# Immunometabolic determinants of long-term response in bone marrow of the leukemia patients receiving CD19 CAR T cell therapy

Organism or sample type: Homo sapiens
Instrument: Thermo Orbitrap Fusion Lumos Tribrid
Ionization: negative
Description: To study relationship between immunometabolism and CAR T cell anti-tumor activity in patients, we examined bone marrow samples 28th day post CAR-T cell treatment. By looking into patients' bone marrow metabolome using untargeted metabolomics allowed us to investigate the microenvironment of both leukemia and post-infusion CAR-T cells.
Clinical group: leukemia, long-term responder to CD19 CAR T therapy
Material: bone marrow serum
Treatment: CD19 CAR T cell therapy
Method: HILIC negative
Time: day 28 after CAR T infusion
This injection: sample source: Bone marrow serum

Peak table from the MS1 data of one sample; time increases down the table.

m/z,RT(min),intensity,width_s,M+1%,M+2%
570.342,5.54,1.6e5,6,-,-
303.060,5.54,7.3e4,3,-,-
250.951,5.55,7.9e5,6,11,-
152.023,5.55,3.9e5,6,7,-
214.022,5.55,2.3e5,6,-,-
526.293,5.55,2.3e5,3,-,-
155.002,5.56,2.5e5,28,-,-
159.939,5.56,2.2e5,18,12,-
226.996,5.56,9.1e4,15,-,-
502.293,5.57,1.7e5,2,-,-
312.172,5.57,7.7e4,15,-,-
407.169,5.57,7.6e4,7,-,-
380.007,5.57,7.5e4,6,-,-
134.895,5.58,1.5e5,14,-,-
160.936,5.58,1.4e5,15,-,-
466.294,5.59,1.7e5,2,-,-
464.315,5.60,1.1e5,2,-,-
583.257,5.61,4.8e5,3,38,6
296.100,5.61,1.5e5,7,-,-
226.978,5.61,8.3e4,16,-,-
173.009,5.61,7.1e4,20,-,-
143.108,5.62,1.1e5,3,-,-
474.263,5.62,8.7e4,2,-,-
320.114,5.62,8.5e4,7,-,-
181.051,5.63,4.1e5,7,10,-
438.299,5.63,1.2e5,3,-,-
219.077,5.64,7.3e4,20,-,-
305.013,5.64,1.5e5,16,-,-
446.291,5.64,1.3e5,2,-,-
570.342,5.65,2.7e5,4,24,-
188.018,5.65,1.7e5,14,-,-
481.236,5.65,1.5e5,3,-,-
214.077,5.65,1.1e5,7,-,-
305.056,5.65,1.1e5,8,-,-
216.034,5.65,9.7e4,5,-,-
295.067,5.65,7.9e4,12,-,-
114.934,5.66,1.7e5,15,-,-
270.005,5.66,1.1e5,8,-,-
349.082,5.66,7.4e4,6,-,-
435.252,5.67,4.2e5,3,22,-
